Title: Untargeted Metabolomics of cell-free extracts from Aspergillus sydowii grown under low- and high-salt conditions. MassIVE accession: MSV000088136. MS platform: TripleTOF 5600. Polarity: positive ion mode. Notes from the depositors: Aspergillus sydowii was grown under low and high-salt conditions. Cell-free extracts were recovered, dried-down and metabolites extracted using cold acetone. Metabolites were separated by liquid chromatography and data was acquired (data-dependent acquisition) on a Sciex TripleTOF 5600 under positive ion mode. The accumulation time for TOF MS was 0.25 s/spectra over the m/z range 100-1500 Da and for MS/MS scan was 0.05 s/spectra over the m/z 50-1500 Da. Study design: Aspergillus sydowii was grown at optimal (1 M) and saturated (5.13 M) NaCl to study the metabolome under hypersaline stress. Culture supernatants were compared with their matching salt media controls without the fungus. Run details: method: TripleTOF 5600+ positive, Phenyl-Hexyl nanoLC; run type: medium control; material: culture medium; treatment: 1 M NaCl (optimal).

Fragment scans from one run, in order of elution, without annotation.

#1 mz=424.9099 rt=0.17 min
(194.852, 16)
(204.881, 24)
(214.911, 24)
(242.932, 15)
(250.895, 16)
(272.845, 100)
(278.829, 17)
(279.027, 53)
(294.798, 17)
(294.825, 26)
(294.924, 16)
(296.886, 15)
(296.941, 17)
(300.845, 15)
(302.956, 17)
(304.833, 17)
(310.842, 25)
(311.798, 19)
(314.779, 26)
(318.873, 43)
(319.940, 17)
(321.006, 44)
(332.864, 49)
(332.904, 18)
(332.932, 16)
(332.968, 15)
(336.830, 17)
(340.866, 22)
(340.935, 51)
(342.943, 27)
(365.090, 47)
(378.769, 24)
(378.826, 48)
(378.945, 18)
(386.940, 18)
(406.950, 30)

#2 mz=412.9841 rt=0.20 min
(204.879, 18)
(214.909, 15)
(220.875, 100)
(228.923, 12)
(232.903, 13)
(234.896, 15)
(238.877, 10)
(242.858, 13)
(256.858, 10)
(256.956, 12)
(260.850, 15)
(262.869, 10)
(264.896, 10)
(266.877, 96)
(272.844, 66)
(274.863, 30)
(276.844, 10)
(278.831, 25)
(278.856, 21)
(284.892, 10)
(288.858, 12)
(292.892, 14)
(292.934, 16)
(294.821, 31)
(296.837, 11)
(306.826, 10)
(308.823, 26)
(308.887, 12)
(311.933, 11)
(320.916, 22)
(321.005, 58)
(324.813, 13)
(330.899, 14)
(348.803, 15)
(349.821, 13)
(376.875, 10)

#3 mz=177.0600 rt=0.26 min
(61.028, 24)
(84.957, 48)
(89.056, 100)
(121.002, 3)
(130.996, 64)
(149.010, 3)
(154.032, 2)
(177.057, 10)

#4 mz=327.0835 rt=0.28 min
(84.961, 3)
(193.032, 3)
(228.980, 2)
(234.906, 14)
(239.034, 100)
(239.165, 9)
(257.047, 8)
(269.044, 11)
(281.051, 2)
(327.081, 6)

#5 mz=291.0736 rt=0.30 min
(98.971, 4)
(136.925, 11)
(142.996, 3)
(155.076, 2)
(156.974, 3)
(157.019, 14)
(159.022, 2)
(173.005, 12)
(175.006, 3)
(187.019, 26)
(198.846, 3)
(198.933, 4)
(198.974, 4)
(202.981, 2)
(203.045, 100)
(214.912, 2)
(233.024, 2)
(245.033, 5)
(245.076, 8)

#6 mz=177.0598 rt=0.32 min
(61.031, 27)
(84.961, 45)
(89.061, 100)
(121.007, 3)
(131.003, 58)
(149.015, 3)
(154.040, 2)

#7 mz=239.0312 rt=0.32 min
(84.960, 3)
(102.129, 100)
(193.030, 2)
(239.035, 25)

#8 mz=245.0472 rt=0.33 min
(90.978, 2)
(98.976, 37)
(129.003, 11)
(136.929, 2)
(156.980, 6)
(157.031, 69)
(173.012, 3)
(175.044, 8)
(187.028, 100)
(198.967, 5)
(198.990, 5)
(205.039, 6)

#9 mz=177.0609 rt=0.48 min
(61.031, 25)
(84.961, 25)
(89.061, 100)
(131.002, 34)
(149.020, 3)
(177.064, 16)

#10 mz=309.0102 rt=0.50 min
(98.976, 8)
(132.887, 7)
(132.973, 7)
(136.929, 8)
(155.081, 100)
(158.996, 11)
(162.983, 93)
(165.090, 7)
(173.012, 8)
(174.988, 11)
(175.010, 28)
(180.992, 10)
(189.008, 28)
(204.890, 77)
(204.986, 6)
(215.016, 6)
(217.008, 16)
(217.039, 12)
(219.019, 10)
(220.890, 24)
(220.934, 7)
(221.024, 28)
(221.088, 13)
(221.153, 37)
(226.903, 7)
(232.936, 7)
(249.029, 8)
(251.040, 25)
(254.846, 23)
(262.900, 7)
(262.954, 8)
(263.008, 7)
(263.040, 12)
(263.060, 6)
(272.857, 30)
(291.008, 51)

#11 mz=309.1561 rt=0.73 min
(129.066, 2)
(136.930, 3)
(155.082, 100)
(162.983, 10)
(165.092, 3)
(189.008, 5)
(193.158, 2)
(204.894, 2)
(217.004, 3)
(217.037, 2)
(220.923, 3)
(221.031, 6)
(221.154, 14)
(251.035, 3)
(254.843, 2)
(263.040, 5)
(272.856, 4)
(272.874, 3)
(290.933, 4)
(291.007, 14)

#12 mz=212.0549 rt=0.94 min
(100.075, 3)
(124.077, 3)
(125.075, 3)
(153.064, 5)
(154.039, 5)
(165.976, 2)
(166.093, 3)
(171.050, 4)
(180.912, 2)
(183.061, 2)
(189.064, 2)
(193.905, 3)
(193.929, 3)
(194.052, 5)
(194.086, 3)
(195.077, 100)

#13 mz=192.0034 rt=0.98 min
(72.939, 6)
(84.959, 3)
(85.966, 4)
(102.950, 6)
(105.933, 3)
(115.953, 6)
(116.962, 19)
(118.945, 6)
(127.991, 3)
(129.976, 3)
(130.943, 10)
(131.009, 3)
(131.951, 16)
(132.006, 4)
(133.968, 6)
(136.084, 3)
(143.951, 3)
(144.963, 7)
(145.018, 4)
(145.965, 25)
(146.002, 24)
(146.021, 4)
(146.080, 4)
(146.974, 100)
(147.976, 6)
(148.025, 3)
(150.057, 5)
(150.984, 6)
(156.066, 3)
(164.984, 4)
(174.015, 6)
(174.040, 3)
(174.068, 3)
(174.112, 7)
(174.149, 5)
(176.985, 20)

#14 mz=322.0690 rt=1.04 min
(131.951, 7)
(144.991, 6)
(145.045, 3)
(145.964, 3)
(146.971, 3)
(155.079, 4)
(155.093, 3)
(158.974, 26)
(160.949, 13)
(160.986, 17)
(161.999, 3)
(173.965, 3)
(175.971, 11)
(185.967, 3)
(188.006, 20)
(188.019, 22)
(188.985, 66)
(190.028, 20)
(192.008, 10)
(205.989, 4)
(206.994, 13)
(218.998, 5)
(219.003, 5)
(229.999, 5)
(230.011, 3)
(233.983, 16)
(234.022, 100)
(234.917, 12)
(252.907, 5)
(276.012, 4)
(276.026, 6)
(276.051, 4)
(292.003, 9)
(304.135, 3)
(305.157, 5)
(322.073, 16)

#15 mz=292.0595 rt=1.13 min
(131.949, 8)
(132.958, 4)
(136.932, 9)
(143.988, 4)
(156.976, 4)
(157.961, 4)
(158.002, 6)
(158.975, 47)
(159.944, 6)
(160.954, 7)
(160.989, 20)
(172.991, 6)
(174.004, 4)
(175.976, 20)
(188.012, 34)
(188.984, 85)
(189.994, 7)
(190.028, 14)
(192.005, 6)
(202.024, 5)
(203.976, 7)
(204.009, 15)
(204.054, 6)
(205.989, 8)
(215.976, 6)
(218.028, 4)
(218.989, 6)
(219.004, 6)
(232.866, 5)
(234.019, 100)
(234.053, 11)
(245.881, 13)
(246.005, 6)
(246.095, 7)
(250.880, 31)
(274.128, 11)

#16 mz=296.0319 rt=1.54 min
(125.072, 3)
(149.028, 3)
(153.060, 3)
(162.982, 3)
(166.011, 6)
(184.018, 4)
(187.994, 4)
(190.989, 3)
(194.023, 3)
(194.994, 5)
(208.027, 6)
(209.003, 5)
(210.019, 3)
(211.019, 33)
(231.859, 6)
(231.979, 2)
(235.010, 5)
(240.081, 2)
(240.984, 2)
(249.043, 2)
(249.211, 2)
(249.872, 60)
(250.007, 13)
(250.039, 7)
(251.009, 6)
(252.024, 6)
(254.876, 3)
(255.006, 100)
(265.933, 2)
(267.884, 3)
(273.017, 6)
(277.997, 2)
(282.998, 2)

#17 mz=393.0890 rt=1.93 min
(149.024, 2)
(155.083, 4)
(193.031, 3)
(220.920, 4)
(239.034, 100)
(239.163, 11)
(257.043, 10)
(259.012, 4)
(275.042, 4)
(285.985, 2)
(291.001, 2)
(295.055, 3)
(297.021, 2)
(297.042, 3)
(303.063, 3)
(304.991, 3)
(305.017, 2)
(335.025, 2)
(356.998, 3)
(374.999, 41)
(393.088, 28)

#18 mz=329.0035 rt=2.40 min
(98.983, 47)
(136.932, 18)
(155.080, 37)
(167.031, 40)
(174.992, 35)
(176.990, 15)
(185.041, 9)
(193.028, 13)
(194.974, 17)
(220.922, 19)
(223.063, 9)
(223.210, 9)
(224.986, 33)
(225.053, 12)
(226.153, 15)
(229.211, 17)
(229.225, 9)
(236.863, 16)
(237.061, 13)
(239.040, 25)
(240.923, 14)
(240.941, 11)
(240.956, 17)
(241.039, 24)
(241.056, 20)
(243.070, 9)
(251.004, 15)
(253.005, 20)
(271.051, 32)
(271.264, 100)
(283.006, 18)
(283.057, 38)
(283.075, 28)
(283.126, 17)
(311.132, 18)
(329.007, 12)

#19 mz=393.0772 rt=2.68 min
(150.028, 2)
(155.082, 4)
(193.033, 4)
(238.936, 3)
(239.035, 100)
(239.160, 7)
(257.046, 10)
(259.014, 3)
(259.244, 4)
(275.024, 4)
(297.019, 7)
(304.980, 2)
(305.050, 2)
(332.004, 3)
(347.006, 2)
(356.994, 4)
(363.081, 3)
(374.997, 50)
(375.042, 2)

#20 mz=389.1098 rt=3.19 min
(149.044, 8)
(155.082, 11)
(206.958, 4)
(207.034, 18)
(223.064, 42)
(225.033, 3)
(227.013, 5)
(234.905, 7)
(234.988, 22)
(235.172, 4)
(239.038, 4)
(255.007, 11)
(255.037, 11)
(255.125, 4)
(256.010, 10)
(267.005, 11)
(267.999, 15)
(268.019, 4)
(280.938, 3)
(281.049, 30)
(282.051, 4)
(283.054, 5)
(291.007, 17)
(297.025, 7)
(297.870, 4)
(300.041, 9)
(301.041, 18)
(301.057, 5)
(301.134, 8)
(301.157, 4)
(343.017, 15)
(355.077, 16)
(356.071, 100)
(370.912, 4)
(371.046, 7)
(372.102, 18)

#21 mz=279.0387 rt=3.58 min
(149.023, 100)
(205.087, 11)

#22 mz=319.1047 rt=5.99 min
(84.962, 15)
(123.043, 3)
(143.001, 15)
(157.052, 10)
(173.012, 100)
(174.935, 3)
(188.061, 4)
(189.125, 4)
(200.861, 5)
(203.044, 7)
(203.056, 9)
(207.071, 23)
(230.875, 4)
(231.003, 12)
(231.061, 13)
(231.089, 6)
(232.928, 4)
(249.083, 14)
(254.869, 13)
(258.859, 6)
(259.238, 14)
(261.056, 7)
(272.892, 4)
(272.942, 7)
(273.018, 3)
(273.038, 3)
(273.057, 3)
(273.095, 39)
(282.066, 3)
(287.239, 5)
(301.116, 16)
(301.136, 3)
(301.186, 7)
(301.243, 9)
(317.102, 5)
(319.102, 10)

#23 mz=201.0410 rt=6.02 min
(84.961, 21)
(86.097, 10)
(89.063, 9)
(113.094, 8)
(128.954, 5)
(129.055, 17)
(131.988, 11)
(136.930, 5)
(137.058, 5)
(137.962, 7)
(138.973, 13)
(141.081, 8)
(141.961, 19)
(143.001, 100)
(153.101, 6)
(154.985, 9)
(155.035, 6)
(155.078, 15)
(155.105, 14)
(155.137, 6)
(156.107, 7)
(157.032, 6)
(158.976, 6)
(159.117, 6)
(159.972, 18)
(173.128, 62)
(181.061, 8)
(181.987, 9)
(182.965, 21)
(182.981, 11)
(183.015, 7)
(183.049, 20)
(183.068, 11)
(183.102, 15)
(183.117, 7)
(201.044, 14)

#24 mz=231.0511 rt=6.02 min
(72.084, 8)
(84.961, 25)
(86.097, 6)
(127.024, 8)
(128.950, 5)
(129.051, 5)
(129.061, 5)
(137.144, 6)
(140.963, 5)
(140.993, 4)
(143.002, 24)
(143.140, 10)
(143.963, 10)
(144.997, 9)
(146.973, 5)
(156.952, 9)
(160.951, 11)
(169.974, 4)
(171.100, 9)
(173.012, 100)
(173.042, 6)
(173.100, 5)
(183.039, 6)
(184.992, 15)
(185.051, 17)
(185.069, 4)
(185.164, 4)
(185.175, 6)
(188.978, 4)
(188.994, 4)
(189.987, 17)
(190.004, 4)
(191.024, 6)
(203.051, 5)
(213.007, 5)
(213.114, 4)

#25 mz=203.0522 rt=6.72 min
(57.072, 2)
(86.994, 5)
(97.108, 4)
(115.078, 3)
(115.113, 6)
(126.966, 2)
(129.003, 27)
(129.034, 3)
(129.070, 4)
(139.111, 2)
(143.004, 3)
(144.957, 2)
(145.123, 4)
(146.993, 2)
(147.079, 3)
(156.961, 4)
(156.977, 5)
(157.035, 100)
(157.125, 7)
(158.970, 2)
(160.986, 3)
(161.098, 4)
(161.967, 4)
(174.979, 3)
(175.045, 11)
(181.040, 3)
(183.050, 6)
(184.988, 5)
(185.013, 3)
(203.054, 10)

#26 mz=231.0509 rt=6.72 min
(72.083, 21)
(84.961, 25)
(114.952, 4)
(129.055, 4)
(132.095, 6)
(143.000, 24)
(143.133, 5)
(143.151, 7)
(143.956, 5)
(143.966, 8)
(146.003, 3)
(154.996, 4)
(161.007, 3)
(170.973, 4)
(171.098, 3)
(171.107, 4)
(173.011, 100)
(184.987, 18)
(185.001, 6)
(185.049, 21)
(185.074, 9)
(185.191, 8)
(189.155, 6)
(189.974, 3)
(189.987, 14)
(213.044, 6)
(213.155, 3)

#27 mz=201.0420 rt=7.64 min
(59.054, 6)
(84.962, 28)
(101.061, 8)
(113.096, 11)
(126.948, 7)
(127.056, 6)
(129.056, 17)
(136.935, 7)
(137.963, 9)
(138.973, 8)
(141.935, 12)
(141.959, 18)
(143.001, 100)
(143.141, 8)
(144.952, 6)
(145.101, 8)
(155.018, 11)
(155.035, 6)
(155.072, 13)
(155.108, 12)
(155.143, 6)
(155.975, 21)
(156.984, 11)
(157.020, 6)
(158.973, 19)
(159.976, 36)
(173.123, 5)
(173.145, 9)
(181.035, 16)
(181.994, 6)
(182.962, 24)
(182.982, 6)
(183.001, 16)
(183.047, 17)
(183.061, 23)
(185.985, 8)

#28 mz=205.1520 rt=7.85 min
(61.031, 4)
(88.990, 2)
(89.059, 4)
(95.088, 2)
(103.953, 4)
(109.105, 3)
(113.963, 3)
(114.982, 6)
(117.091, 4)
(121.102, 6)
(128.951, 7)
(130.981, 2)
(131.000, 7)
(131.983, 2)
(135.115, 3)
(141.957, 6)
(145.100, 2)
(145.964, 4)
(146.061, 16)
(146.967, 3)
(146.994, 4)
(147.071, 2)
(149.024, 54)
(149.132, 12)
(158.974, 42)
(159.005, 5)
(159.033, 19)
(159.091, 6)
(159.137, 13)
(159.976, 29)
(160.985, 2)
(163.058, 3)
(171.967, 3)
(177.037, 4)
(186.994, 8)
(188.071, 100)

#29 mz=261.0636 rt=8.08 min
(84.960, 15)
(89.059, 2)
(127.026, 3)
(157.033, 20)
(173.012, 100)
(173.155, 3)
(191.026, 2)
(197.093, 20)
(214.947, 6)
(214.990, 5)
(215.037, 6)
(215.078, 12)
(243.074, 3)

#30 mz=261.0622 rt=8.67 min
(84.961, 15)
(127.024, 4)
(128.999, 4)
(141.068, 3)
(157.034, 31)
(158.966, 3)
(171.116, 3)
(172.118, 4)
(172.983, 2)
(173.011, 76)
(173.036, 2)
(173.087, 3)
(173.151, 4)
(174.015, 3)
(175.043, 8)
(175.997, 3)
(186.920, 6)
(191.018, 4)
(197.091, 100)
(198.966, 2)
(203.004, 8)
(203.059, 8)
(205.076, 3)
(214.949, 5)
(215.022, 3)
(215.039, 5)
(215.077, 18)
(215.125, 4)
(219.106, 2)
(219.990, 4)
(225.031, 4)
(243.011, 3)
(243.072, 6)

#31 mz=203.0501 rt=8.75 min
(86.994, 5)
(89.060, 2)
(115.074, 3)
(115.112, 8)
(129.003, 27)
(129.069, 6)
(139.073, 4)
(143.001, 2)
(143.095, 2)
(143.963, 3)
(144.963, 3)
(145.119, 6)
(146.989, 2)
(147.080, 3)
(156.961, 4)
(156.978, 3)
(157.034, 100)
(157.118, 4)
(157.977, 2)
(158.981, 2)
(161.100, 2)
(161.955, 3)
(167.072, 3)
(175.024, 3)
(175.044, 11)
(183.051, 5)
(184.992, 5)
(185.021, 2)

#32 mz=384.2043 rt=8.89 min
(101.071, 3)
(129.065, 6)
(143.085, 5)
(169.097, 5)
(171.073, 3)
(171.113, 2)
(213.131, 2)
(235.147, 5)
(249.875, 10)
(252.064, 2)
(252.078, 5)
(279.955, 2)
(296.113, 2)
(301.183, 2)
(320.179, 100)
(320.680, 16)
(321.999, 4)
(323.996, 5)
(372.241, 3)

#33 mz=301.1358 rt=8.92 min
(84.961, 2)
(127.003, 4)
(133.098, 4)
(158.998, 8)
(166.942, 3)
(180.972, 3)
(184.902, 3)
(188.992, 3)
(195.030, 4)
(209.011, 8)
(209.062, 15)
(211.008, 3)
(212.974, 3)
(213.034, 3)
(213.126, 12)
(213.224, 6)
(227.071, 8)
(242.923, 4)
(243.032, 3)
(245.085, 3)
(254.940, 6)
(254.999, 6)
(255.025, 8)
(255.066, 100)
(255.103, 3)
(255.128, 15)
(266.986, 4)
(267.007, 3)
(271.034, 3)
(273.005, 4)
(273.076, 15)
(282.902, 4)
(283.048, 13)
(283.060, 3)
(284.061, 7)
(285.049, 34)

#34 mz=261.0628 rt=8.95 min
(84.961, 15)
(144.980, 2)
(157.036, 5)
(163.072, 2)
(173.011, 100)
(175.043, 3)
(191.027, 3)
(197.091, 20)
(201.893, 3)
(203.055, 5)
(214.947, 5)
(215.026, 2)
(215.079, 9)
(215.091, 3)
(220.002, 2)
(243.107, 2)

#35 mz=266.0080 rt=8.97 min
(84.962, 8)
(116.965, 10)
(117.974, 7)
(118.921, 8)
(131.951, 10)
(131.985, 18)
(132.959, 9)
(136.060, 7)
(136.931, 74)
(144.957, 5)
(147.102, 4)
(149.960, 8)
(158.005, 4)
(158.976, 7)
(159.982, 27)
(162.983, 7)
(173.011, 45)
(174.015, 35)
(176.989, 13)
(177.965, 4)
(177.992, 72)
(178.959, 4)
(188.014, 12)
(196.952, 4)
(201.887, 26)
(201.897, 4)
(208.020, 7)
(219.901, 18)
(220.006, 7)
(220.184, 7)
(220.991, 6)
(224.984, 100)
(237.906, 5)
(242.988, 4)
(247.920, 12)
(248.111, 4)

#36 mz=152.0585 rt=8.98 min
(61.032, 48)
(89.060, 32)
(98.976, 92)
(107.963, 3)
(108.033, 16)
(111.045, 24)
(138.045, 20)
(152.059, 100)

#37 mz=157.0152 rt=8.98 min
(97.102, 3)
(98.976, 100)
(99.082, 3)
(100.998, 4)
(111.042, 2)
(115.962, 3)
(116.993, 2)
(129.004, 5)
(129.030, 4)
(136.933, 4)
(139.113, 5)
(157.018, 45)

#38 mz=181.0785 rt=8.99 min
(61.031, 6)
(79.000, 3)
(88.954, 36)
(89.063, 4)
(95.974, 6)
(98.977, 87)
(108.033, 3)
(118.919, 2)
(123.042, 4)
(125.059, 6)
(134.941, 7)
(135.000, 9)
(135.061, 7)
(136.929, 29)
(136.935, 19)
(137.053, 12)
(140.001, 100)
(152.062, 44)
(158.994, 7)
(163.100, 2)
(163.162, 10)

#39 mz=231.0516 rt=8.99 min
(72.083, 7)
(84.962, 16)
(98.976, 2)
(105.037, 2)
(143.001, 20)
(143.110, 5)
(143.142, 3)
(160.954, 8)
(171.098, 4)
(173.013, 100)
(184.874, 2)
(184.889, 4)
(185.011, 6)
(185.086, 7)
(188.990, 16)
(189.992, 5)
(191.024, 21)

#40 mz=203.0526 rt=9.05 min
(84.961, 2)
(86.994, 4)
(98.976, 8)
(105.074, 2)
(115.112, 8)
(126.959, 3)
(129.004, 27)
(129.030, 3)
(129.069, 5)
(131.950, 2)
(133.103, 4)
(139.112, 3)
(143.000, 3)
(143.958, 2)
(144.953, 2)
(147.084, 5)
(156.972, 2)
(157.034, 100)
(157.120, 6)
(161.098, 3)
(161.957, 2)
(167.076, 4)
(175.049, 13)
(183.046, 4)
(184.992, 6)
(185.088, 6)
(196.954, 4)
(203.055, 87)
